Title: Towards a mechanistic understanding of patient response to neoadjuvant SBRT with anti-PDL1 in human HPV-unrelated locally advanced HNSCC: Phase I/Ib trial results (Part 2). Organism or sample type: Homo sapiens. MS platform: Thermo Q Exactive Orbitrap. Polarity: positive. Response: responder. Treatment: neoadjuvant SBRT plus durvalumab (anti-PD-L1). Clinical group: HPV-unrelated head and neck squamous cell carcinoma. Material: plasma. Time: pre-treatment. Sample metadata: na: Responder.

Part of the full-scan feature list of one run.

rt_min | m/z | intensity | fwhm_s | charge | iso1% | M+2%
3.74 | 223.884 | 5.5e3 | 3 | - | - | -
3.74 | 276.878 | 5.0e3 | 3 | - | - | -
3.74 | 352.898 | 4.9e3 | 2 | - | - | -
3.74 | 90.091 | 4.7e3 | 4 | - | - | -
3.74 | 135.003 | 4.7e3 | 4 | - | - | -
3.74 | 790.535 | 4.7e3 | 5 | - | - | -
3.74 | 242.847 | 4.6e3 | 2 | - | - | -
3.74 | 210.978 | 4.5e3 | 2 | - | - | -
3.74 | 137.948 | 4.4e3 | 4 | - | - | -
3.74 | 233.913 | 4.3e3 | 2 | - | - | -
3.74 | 850.552 | 4.3e3 | 4 | - | - | -
3.74 | 167.923 | 4.3e3 | 2 | - | - | -
3.74 | 174.128 | 3.8e3 | 5 | - | - | -
3.74 | 258.889 | 3.8e3 | 3 | - | - | -
3.74 | 874.554 | 3.8e3 | 3 | - | - | -
3.74 | 148.112 | 3.8e3 | 4 | - | - | -
3.74 | 171.185 | 3.6e3 | 3 | - | - | -
3.74 | 264.852 | 3.5e3 | 4 | - | - | -
3.74 | 754.535 | 3.2e3 | 3 | - | - | -
3.74 | 222.868 | 3.2e3 | 2 | - | - | -
3.74 | 182.154 | 3.2e3 | 5 | - | - | -
3.74 | 225.915 | 3.2e3 | 3 | - | - | -
3.74 | 224.865 | 3.1e3 | 3 | - | - | -
3.74 | 225.881 | 3.1e3 | 4 | - | - | -
3.74 | 906.496 | 3.0e3 | 5 | - | - | -
3.74 | 163.907 | 2.9e3 | 5 | - | - | -
3.74 | 139.087 | 2.8e3 | 9 | - | - | -
3.74 | 154.880 | 2.6e3 | 3 | - | - | -
3.74 | 132.987 | 2.4e3 | 4 | - | - | -
3.74 | 192.138 | 2.1e3 | 19 | - | - | -
3.74 | 610.308 | 1.9e3 | 4 | - | - | -
3.75 | 780.551 | 1.1e5 | 7 | 1 | 51 | -
3.75 | 304.300 | 7.5e4 | 2 | 1 | 20 | -
3.75 | 230.248 | 6.9e4 | 2 | 1 | 15 | -
3.75 | 140.068 | 4.3e4 | 2 | - | - | -
3.75 | 828.551 | 3.5e4 | 3 | 1 | 51 | -
3.75 | 258.279 | 2.5e4 | 3 | - | - | -
3.75 | 832.582 | 2.4e4 | 7 | 1 | 48 | -
3.75 | 725.556 | 2.2e4 | 8 | 1 | 43 | 15
3.75 | 194.154 | 1.9e4 | 3 | - | - | -
3.75 | 88.076 | 1.9e4 | 20 | - | - | -
3.75 | 173.201 | 1.8e4 | 2 | - | - | -
3.75 | 94.065 | 1.6e4 | 2 | - | - | -
3.75 | 804.551 | 1.6e4 | 4 | 1 | 56 | -
3.75 | 796.524 | 1.1e4 | 2 | 1 | 45 | -
3.75 | 184.170 | 1.0e4 | 2 | - | - | -
3.75 | 79.990 | 1.0e4 | 5 | - | - | -
3.75 | 125.082 | 9.9e3 | 14 | - | - | -
3.75 | 128.143 | 8.5e3 | 2 | - | - | -
3.75 | 173.078 | 8.1e3 | 7 | - | - | -
3.75 | 254.248 | 7.7e3 | 2 | - | - | -
3.75 | 226.216 | 7.6e3 | 2 | - | - | -
3.75 | 568.337 | 7.2e3 | 7 | - | - | -
3.75 | 835.602 | 6.8e3 | 4 | - | - | -
3.75 | 794.565 | 6.6e3 | 2 | 2 | 81 | -
3.75 | 856.582 | 6.4e3 | 2 | - | - | -
3.75 | 108.081 | 6.2e3 | 2 | - | - | -
3.75 | 504.305 | 5.6e3 | 7 | - | - | -
3.75 | 864.524 | 5.5e3 | 6 | 1 | 82 | -
3.75 | 576.280 | 5.3e3 | 2 | - | - | -
3.75 | 798.539 | 4.4e3 | 5 | - | - | -
3.75 | 184.133 | 4.3e3 | 2 | - | - | -
3.75 | 822.541 | 4.3e3 | 5 | - | - | -
3.75 | 833.650 | 4.1e3 | 7 | - | - | -
3.75 | 835.665 | 3.9e3 | 2 | - | - | -
3.75 | 836.667 | 3.8e3 | 2 | - | - | -
3.75 | 178.881 | 3.8e3 | 4 | - | - | -
3.75 | 807.633 | 3.7e3 | 9 | - | - | -
3.75 | 794.061 | 3.5e3 | 4 | - | - | -
3.75 | 753.556 | 3.4e3 | 3 | - | - | -
3.75 | 204.934 | 3.3e3 | 3 | - | - | -
3.75 | 723.540 | 3.3e3 | 11 | - | - | -
3.75 | 788.556 | 3.1e3 | 3 | - | - | -
3.75 | 778.535 | 3.0e3 | 5 | - | - | -
3.75 | 753.588 | 2.9e3 | 9 | - | - | -
3.75 | 842.520 | 2.7e3 | 2 | - | - | -
3.75 | 880.477 | 2.7e3 | 9 | - | - | -
3.75 | 868.539 | 2.7e3 | 5 | - | - | -
3.76 | 100.112 | 5.9e4 | 2 | - | - | -
3.76 | 117.139 | 2.9e4 | 2 | - | - | -
3.76 | 332.331 | 2.6e4 | 2 | - | - | -
3.76 | 284.331 | 1.8e4 | 3 | - | - | -
3.76 | 519.325 | 1.5e4 | 2 | - | - | -
3.76 | 534.295 | 4.4e3 | 3 | - | - | -
3.77 | 169.046 | 3.3e4 | 2 | - | - | -
3.79 | 137.998 | 2.6e5 | 6 | - | - | -
3.79 | 94.547 | 2.3e5 | 3 | - | - | -
3.79 | 104.030 | 1.8e5 | 3 | - | - | -
3.79 | 114.558 | 1.8e5 | 3 | - | - | -
3.79 | 343.924 | 1.8e5 | 3 | - | - | -
3.79 | 73.532 | 1.8e5 | 5 | - | - | -
3.79 | 811.667 | 1.6e5 | 4 | - | - | -
3.79 | 407.249 | 3.5e5 | 4 | - | - | -
3.79 | 419.755 | 3.3e5 | 3 | 2 | 40 | -
3.79 | 782.568 | 3.0e5 | 4 | 1 | 70 | -
3.79 | 208.039 | 3.0e5 | 6 | - | - | -
3.79 | 354.931 | 2.9e5 | 4 | - | - | -
3.79 | 221.994 | 2.9e5 | 6 | - | - | -
3.79 | 184.073 | 2.9e5 | 3 | - | - | -
3.79 | 420.763 | 2.6e5 | 4 | - | - | -
3.79 | 115.516 | 2.6e5 | 4 | - | - | -
3.79 | 288.633 | 2.6e5 | 4 | - | - | -
3.79 | 161.995 | 2.5e5 | 3 | - | - | -
3.79 | 180.044 | 2.4e5 | 4 | - | - | -
3.79 | 298.143 | 2.4e5 | 2 | - | - | -
3.79 | 167.986 | 2.3e5 | 5 | - | - | -
3.79 | 204.020 | 2.2e5 | 3 | - | - | -
3.79 | 240.099 | 2.2e5 | 4 | - | - | -
3.79 | 341.923 | 2.2e5 | 4 | - | - | -
3.79 | 289.641 | 2.1e5 | 4 | - | - | -
3.79 | 288.159 | 2.0e5 | 2 | - | - | -
3.79 | 179.991 | 1.9e5 | 4 | - | - | -
3.79 | 731.605 | 1.9e5 | 3 | - | - | -
3.79 | 104.008 | 1.8e5 | 4 | - | - | -
3.79 | 186.943 | 1.7e5 | 5 | - | - | -
3.79 | 544.338 | 1.7e5 | 5 | - | - | -
3.79 | 701.558 | 1.6e5 | 3 | - | - | -
3.79 | 142.967 | 1.4e5 | 7 | - | - | -
3.79 | 116.517 | 1.4e5 | 5 | - | - | -
3.79 | 150.988 | 1.4e5 | 5 | - | - | -
3.79 | 295.648 | 1.4e5 | 1 | - | - | -
3.79 | 186.000 | 1.3e5 | 3 | - | - | -
3.79 | 162.993 | 1.3e5 | 3 | - | - | -
3.79 | 146.989 | 1.2e5 | 8 | - | - | -
3.79 | 326.937 | 1.2e5 | 5 | - | - | -
3.79 | 106.952 | 1.1e5 | 1 | - | - | -
3.79 | 104.955 | 1.1e5 | 3 | - | - | -
3.79 | 336.909 | 1.1e5 | 4 | - | - | -
3.79 | 189.489 | 1.1e5 | 4 | - | - | -
3.79 | 137.964 | 1.1e5 | 2 | - | - | -
3.79 | 151.996 | 1.1e5 | 20 | - | - | -
3.79 | 518.322 | 1.0e5 | 1 | - | - | -
3.79 | 780.551 | 1.0e5 | 1 | - | - | -
3.79 | 301.641 | 8.5e4 | 1 | - | - | -
3.79 | 345.919 | 7.6e4 | 1 | - | - | -
3.80 | 223.014 | 1.1e5 | 4 | - | - | -
3.80 | 431.249 | 1.0e5 | 4 | - | - | -
3.80 | 202.509 | 9.0e4 | 3 | - | - | -
3.80 | 398.762 | 8.6e4 | 2 | - | - | -
3.80 | 99.531 | 8.4e4 | 7 | - | - | -
3.80 | 407.755 | 3.3e5 | 5 | - | - | -
3.80 | 113.518 | 2.5e5 | 9 | - | - | -
3.80 | 131.021 | 2.1e5 | 4 | - | - | -
3.80 | 343.285 | 1.8e5 | 5 | - | - | -
3.80 | 129.524 | 1.3e5 | 5 | - | - | -
3.80 | 418.747 | 1.2e5 | 5 | - | - | -
3.80 | 141.951 | 1.1e5 | 11 | - | - | -
3.80 | 187.007 | 8.5e4 | 5 | - | - | -
3.80 | 81.996 | 7.6e4 | 2 | - | - | -
3.81 | 145.980 | 2.5e5 | 8 | - | - | -
3.81 | 289.142 | 2.2e5 | 2 | - | - | -
3.81 | 400.265 | 2.0e5 | 5 | - | - | -
3.81 | 421.265 | 1.7e5 | 4 | - | - | -
3.81 | 103.011 | 1.6e5 | 5 | - | - | -
3.81 | 184.013 | 1.6e5 | 5 | - | - | -
3.81 | 813.684 | 1.5e5 | 3 | - | - | -
3.81 | 103.955 | 1.4e5 | 15 | - | - | -
3.81 | 184.485 | 9.3e4 | 2 | - | - | -
3.81 | 122.964 | 1.8e5 | 4 | - | - | -
3.81 | 95.060 | 1.6e5 | 7 | - | - | -
3.82 | 166.980 | 3.4e5 | 5 | - | - | -
3.82 | 310.161 | 2.7e5 | 5 | - | - | -
3.82 | 196.993 | 2.6e5 | 18 | - | - | -
3.82 | 225.972 | 2.6e5 | 5 | - | - | -
3.82 | 211.010 | 2.4e5 | 7 | - | - | -
3.82 | 185.988 | 2.3e5 | 5 | - | - | -
3.82 | 209.018 | 2.1e5 | 6 | - | - | -
3.82 | 132.056 | 2.1e5 | 8 | - | - | -
3.82 | 380.256 | 2.0e5 | 5 | - | - | -
3.82 | 432.763 | 1.9e5 | 5 | - | - | -
3.82 | 131.024 | 1.8e5 | 6 | - | - | -
3.82 | 302.019 | 1.8e5 | 6 | - | - | -
3.82 | 478.329 | 1.6e5 | 4 | - | - | -
3.82 | 378.241 | 1.4e5 | 4 | - | - | -
3.82 | 121.958 | 1.4e5 | 7 | - | - | -
3.82 | 300.641 | 1.3e5 | 4 | - | - | -
3.82 | 210.016 | 1.2e5 | 5 | - | - | -
3.82 | 108.961 | 1.2e5 | 2 | - | - | -
3.82 | 125.956 | 1.2e5 | 4 | - | - | -
3.82 | 239.117 | 1.1e5 | 8 | - | - | -
3.82 | 152.047 | 1.0e5 | 3 | - | - | -
3.82 | 408.257 | 9.7e4 | 3 | - | - | -
3.82 | 785.652 | 9.5e4 | 4 | - | - | -
3.82 | 119.514 | 8.5e4 | 5 | - | - | -
3.83 | 133.993 | 3.1e5 | 18 | - | - | -
3.83 | 182.962 | 2.8e5 | 5 | - | - | -
3.83 | 118.028 | 2.6e5 | 7 | - | - | -
3.83 | 297.646 | 2.1e5 | 4 | - | - | -
3.83 | 96.515 | 1.5e5 | 5 | - | - | -
3.83 | 527.004 | 1.1e5 | 3 | - | - | -
3.83 | 161.494 | 1.0e5 | 3 | - | - | -
3.83 | 142.984 | 3.3e5 | 7 | - | - | -
3.83 | 525.008 | 2.6e5 | 6 | - | - | -
3.83 | 401.264 | 2.6e5 | 4 | - | - | -
3.83 | 112.516 | 2.4e5 | 4 | - | - | -
3.83 | 142.991 | 2.3e5 | 19 | - | - | -
3.83 | 430.747 | 1.8e5 | 4 | - | - | -
3.83 | 137.038 | 1.6e5 | 5 | - | - | -
3.83 | 243.002 | 1.6e5 | 5 | - | - | -
3.83 | 788.612 | 1.6e5 | 6 | - | - | -
3.83 | 100.014 | 1.5e5 | 1 | - | - | -
3.83 | 102.066 | 1.4e5 | 13 | - | - | -
3.83 | 204.011 | 1.2e5 | 7 | - | - | -
3.83 | 95.003 | 1.2e5 | 4 | - | - | -
3.83 | 367.991 | 9.8e4 | 4 | - | - | -
3.84 | 142.987 | 3.0e5 | 9 | - | - | -
3.84 | 193.977 | 1.4e5 | 9 | - | - | -
3.84 | 145.954 | 9.8e4 | 9 | - | - | -
3.84 | 147.984 | 9.3e4 | 4 | - | - | -
3.84 | 408.747 | 8.8e4 | 2 | - | - | -
3.84 | 329.030 | 8.5e4 | 3 | - | - | -
3.84 | 182.022 | 3.4e5 | 6 | - | - | -
3.84 | 349.007 | 2.7e5 | 7 | - | - | -
3.84 | 69.993 | 2.6e5 | 9 | - | - | -
3.84 | 344.013 | 2.4e5 | 7 | - | - | -
3.84 | 100.956 | 2.3e5 | 7 | - | - | -
3.84 | 125.972 | 1.9e5 | 9 | - | - | -
3.84 | 173.030 | 1.6e5 | 8 | - | - | -
3.84 | 130.035 | 1.4e5 | 3 | - | - | -
3.84 | 101.509 | 1.4e5 | 12 | - | - | -
3.84 | 193.999 | 1.3e5 | 10 | - | - | -
3.84 | 483.981 | 1.2e5 | 7 | - | - | -
3.84 | 381.986 | 1.0e5 | 8 | - | - | -
3.85 | 81.045 | 2.8e5 | 20 | - | - | -
3.85 | 143.959 | 2.6e5 | 9 | - | - | -
3.85 | 92.503 | 2.2e5 | 8 | - | - | -
3.85 | 484.979 | 2.2e5 | 4 | - | - | -
3.85 | 134.530 | 2.0e5 | 6 | - | - | -
3.85 | 177.087 | 1.4e5 | 6 | - | - | -
3.85 | 88.112 | 1.3e5 | 12 | - | - | -
3.85 | 219.499 | 1.2e5 | 2 | - | - | -
3.85 | 133.930 | 1.2e5 | 8 | - | - | -
3.85 | 125.038 | 8.4e4 | 8 | - | - | -
3.85 | 341.855 | 7.7e4 | 2 | - | - | -
3.86 | 151.950 | 1.4e5 | 14 | - | - | -
3.86 | 102.128 | 3.0e5 | 8 | - | - | -
3.86 | 118.527 | 1.9e5 | 5 | - | - | -
3.86 | 159.986 | 1.6e5 | 13 | - | - | -
3.86 | 117.024 | 1.4e5 | 5 | - | - | -
3.86 | 134.928 | 1.2e5 | 6 | - | - | -
3.86 | 133.063 | 9.3e4 | 6 | - | - | -
3.86 | 137.964 | 8.8e4 | 9 | - | - | -
3.86 | 132.102 | 7.8e4 | 7 | - | - | -
3.87 | 120.025 | 2.8e5 | 6 | - | - | -
3.87 | 72.937 | 1.9e5 | 7 | - | - | -
3.87 | 184.018 | 1.6e5 | 9 | - | - | -
3.88 | 140.011 | 1.3e5 | 7 | - | - | -
3.88 | 191.982 | 1.1e5 | 14 | - | - | -
3.88 | 112.522 | 1.1e5 | 6 | - | - | -
3.88 | 115.527 | 9.1e4 | 3 | - | - | -
3.88 | 284.910 | 3.5e5 | 7 | - | - | -
3.88 | 188.978 | 2.8e5 | 12 | - | - | -
3.88 | 70.492 | 1.9e5 | 10 | - | - | -
3.88 | 325.937 | 1.7e5 | 8 | - | - | -
3.88 | 244.000 | 1.1e5 | 7 | - | - | -
3.88 | 92.037 | 9.3e4 | 8 | - | - | -
3.89 | 194.096 | 2.1e5 | 6 | - | - | -
3.89 | 132.957 | 1.6e5 | 3 | - | - | -
3.89 | 311.856 | 1.5e5 | 8 | - | - | -
3.89 | 369.351 | 1.4e5 | 10 | - | - | -
3.89 | 85.067 | 1.4e5 | 5 | - | - | -
3.89 | 313.853 | 1.3e5 | 7 | - | - | -
3.89 | 281.913 | 9.0e4 | 2 | - | - | -
3.89 | 517.958 | 6.4e4 | 2 | - | - | -
3.89 | 487.963 | 1.0e5 | 11 | - | - | -
3.89 | 108.523 | 8.8e4 | 8 | - | - | -
3.90 | 202.973 | 1.9e5 | 8 | - | - | -
3.90 | 244.997 | 7.5e4 | 3 | - | - | -
3.90 | 145.170 | 6.9e4 | 3 | - | - | -
3.90 | 286.906 | 1.5e5 | 8 | - | - | -
3.90 | 230.005 | 9.4e4 | 3 | - | - | -
3.90 | 170.978 | 9.2e4 | 13 | - | - | -
3.90 | 242.022 | 8.0e4 | 11 | - | - | -
3.90 | 184.485 | 6.8e4 | 3 | - | - | -
3.92 | 119.523 | 2.1e5 | 6 | - | - | -
3.92 | 203.971 | 1.7e5 | 10 | - | - | -
3.92 | 254.915 | 1.5e5 | 5 | - | - | -
3.92 | 290.887 | 1.2e5 | 2 | - | - | -
3.92 | 326.880 | 9.5e4 | 2 | - | - | -
3.92 | 88.503 | 8.7e4 | 3 | - | - | -
3.92 | 101.011 | 6.7e4 | 4 | - | - | -
3.92 | 280.915 | 3.3e5 | 5 | - | - | -
3.92 | 241.001 | 3.3e5 | 4 | - | - | -
3.92 | 197.037 | 3.0e5 | 10 | - | - | -
3.92 | 149.953 | 2.9e5 | 12 | - | - | -
3.92 | 241.883 | 2.9e5 | 5 | - | - | -
3.92 | 168.484 | 2.7e5 | 4 | - | - | -
3.92 | 79.498 | 2.3e5 | 6 | - | - | -
3.92 | 129.959 | 2.2e5 | 10 | - | - | -
3.92 | 193.989 | 2.0e5 | 7 | - | - | -
3.92 | 223.014 | 1.9e5 | 6 | - | - | -
3.92 | 183.982 | 1.8e5 | 6 | - | - | -
3.92 | 322.883 | 1.8e5 | 6 | - | - | -
3.92 | 112.956 | 1.7e5 | 5 | - | - | -
3.92 | 169.006 | 1.7e5 | 11 | - | - | -
3.92 | 159.989 | 1.6e5 | 18 | - | - | -
3.92 | 108.961 | 1.6e5 | 2 | - | - | -
3.92 | 220.040 | 1.4e5 | 4 | - | - | -
3.92 | 166.999 | 1.4e5 | 6 | - | - | -
3.92 | 70.991 | 1.4e5 | 9 | - | - | -
3.92 | 142.959 | 1.3e5 | 12 | - | - | -
3.92 | 195.087 | 1.2e5 | 7 | - | - | -
3.92 | 195.024 | 1.0e5 | 1 | - | - | -
3.92 | 125.956 | 9.6e4 | 8 | - | - | -
3.92 | 300.826 | 8.9e4 | 6 | - | - | -
3.92 | 194.985 | 8.8e4 | 3 | - | - | -
3.92 | 328.878 | 8.6e4 | 3 | - | - | -
3.92 | 105.963 | 8.4e4 | 11 | - | - | -
3.92 | 198.032 | 6.5e4 | 3 | - | - | -
3.93 | 303.883 | 1.2e5 | 4 | - | - | -
3.93 | 108.015 | 8.3e4 | 12 | - | - | -
3.93 | 121.023 | 1.3e5 | 2 | - | - | -
3.94 | 526.006 | 6.9e4 | 3 | - | - | -
3.94 | 310.854 | 3.0e5 | 6 | - | - | -
3.94 | 139.963 | 2.8e5 | 10 | - | - | -
3.94 | 161.494 | 2.4e5 | 7 | - | - | -
3.94 | 98.016 | 2.0e5 | 9 | - | - | -
3.94 | 202.010 | 1.3e5 | 18 | - | - | -
3.94 | 277.859 | 1.3e5 | 6 | - | - | -
3.94 | 327.918 | 1.2e5 | 6 | - | - | -
3.94 | 184.485 | 1.2e5 | 9 | - | - | -
3.94 | 178.026 | 1.1e5 | 10 | - | - | -
3.94 | 343.852 | 9.7e4 | 5 | - | - | -
3.94 | 336.909 | 9.1e4 | 7 | - | - | -
3.94 | 105.954 | 7.9e4 | 4 | - | - | -
3.95 | 321.884 | 3.3e5 | 3 | - | - | -
3.95 | 119.025 | 3.2e5 | 9 | - | - | -
3.95 | 326.920 | 2.6e5 | 2 | - | - | -
3.95 | 142.983 | 2.5e5 | 3 | - | - | -
3.95 | 166.004 | 2.2e5 | 19 | - | - | -
3.95 | 201.991 | 2.0e5 | 10 | - | - | -
3.95 | 190.967 | 1.9e5 | 5 | - | - | -
3.95 | 67.996 | 1.3e5 | 6 | - | - | -
3.95 | 312.854 | 1.1e5 | 6 | - | - | -
3.95 | 130.035 | 1.1e5 | 2 | - | - | -
3.95 | 187.984 | 1.0e5 | 10 | - | - | -
3.95 | 115.979 | 1.0e5 | 9 | - | - | -
3.95 | 105.016 | 9.0e4 | 7 | - | - | -
3.95 | 112.988 | 8.2e4 | 3 | - | - | -
3.95 | 124.041 | 6.9e4 | 4 | - | - | -
3.95 | 228.986 | 6.5e4 | 3 | - | - | -
3.95 | 92.005 | 6.4e4 | 4 | - | - | -
3.95 | 85.067 | 6.3e4 | 4 | - | - | -
3.95 | 243.038 | 6.3e4 | 13 | - | - | -
3.95 | 78.499 | 6.0e4 | 4 | - | - | -
3.95 | 133.927 | 3.4e5 | 7 | - | - | -
3.95 | 175.492 | 3.0e5 | 9 | - | - | -
3.95 | 140.962 | 1.7e5 | 13 | - | - | -
3.95 | 247.943 | 1.5e5 | 4 | - | - | -
3.95 | 313.928 | 1.5e5 | 8 | - | - | -
3.95 | 287.979 | 1.5e5 | 11 | - | - | -
3.95 | 341.853 | 1.4e5 | 5 | - | - | -
3.95 | 323.881 | 1.4e5 | 3 | - | - | -
3.95 | 316.891 | 1.2e5 | 9 | - | - | -
3.95 | 339.855 | 1.2e5 | 10 | - | - | -
3.95 | 95.973 | 9.3e4 | 4 | - | - | -
3.95 | 131.024 | 8.0e4 | 2 | - | - | -
3.95 | 189.980 | 6.6e4 | 15 | - | - | -
3.95 | 302.825 | 6.5e4 | 7 | - | - | -
3.95 | 151.980 | 5.5e4 | 2 | - | - | -
3.96 | 129.536 | 2.5e5 | 4 | - | - | -
3.96 | 134.530 | 9.9e4 | 3 | - | - | -
3.96 | 219.981 | 7.8e4 | 4 | - | - | -
3.96 | 105.520 | 2.1e5 | 8 | - | - | -
3.97 | 99.515 | 1.4e5 | 6 | - | - | -
3.97 | 332.911 | 1.3e5 | 3 | - | - | -
3.97 | 285.893 | 1.3e5 | 3 | - | - | -
3.97 | 298.829 | 1.0e5 | 6 | - | - | -
3.97 | 114.961 | 7.6e4 | 8 | - | - | -
3.97 | 113.071 | 7.3e4 | 3 | - | - | -
3.97 | 479.986 | 6.4e4 | 3 | - | - | -
3.97 | 78.999 | 6.3e4 | 3 | - | - | -
3.98 | 212.011 | 1.1e5 | 7 | - | - | -
3.98 | 100.932 | 1.0e5 | 8 | - | - | -
3.98 | 120.015 | 7.0e4 | 4 | - | - | -
3.98 | 90.005 | 2.6e5 | 8 | - | - | -
3.98 | 99.514 | 1.6e5 | 6 | - | - | -
3.98 | 121.023 | 1.4e5 | 4 | - | - | -
3.98 | 202.509 | 1.2e5 | 3 | - | - | -
3.98 | 305.898 | 5.5e4 | 5 | - | - | -
3.99 | 69.495 | 7.2e4 | 6 | - | - | -
3.99 | 131.035 | 3.1e5 | 2 | - | - | -
3.99 | 193.504 | 2.1e5 | 9 | - | - | -
3.99 | 133.033 | 1.9e5 | 5 | - | - | -
3.99 | 127.972 | 1.6e5 | 11 | - | - | -
3.99 | 165.994 | 1.0e5 | 14 | - | - | -
3.99 | 289.889 | 9.0e4 | 9 | - | - | -
3.99 | 119.957 | 8.1e4 | 6 | - | - | -
3.99 | 303.900 | 6.7e4 | 3 | - | - | -
3.99 | 378.041 | 4.8e4 | 3 | - | - | -
3.99 | 170.469 | 4.1e4 | 3 | - | - | -
4.00 | 234.956 | 3.1e5 | 18 | - | - | -
4.00 | 87.004 | 2.4e5 | 7 | - | - | -
4.00 | 125.964 | 2.3e5 | 12 | - | - | -
4.00 | 113.007 | 1.1e5 | 11 | - | - | -
4.00 | 217.985 | 6.7e4 | 4 | - | - | -
4.00 | 202.016 | 6.3e4 | 2 | - | - | -
4.00 | 326.880 | 5.2e4 | 4 | - | - | -
4.01 | 182.962 | 1.5e5 | 2 | - | - | -
4.01 | 141.951 | 1.1e5 | 7 | - | - | -
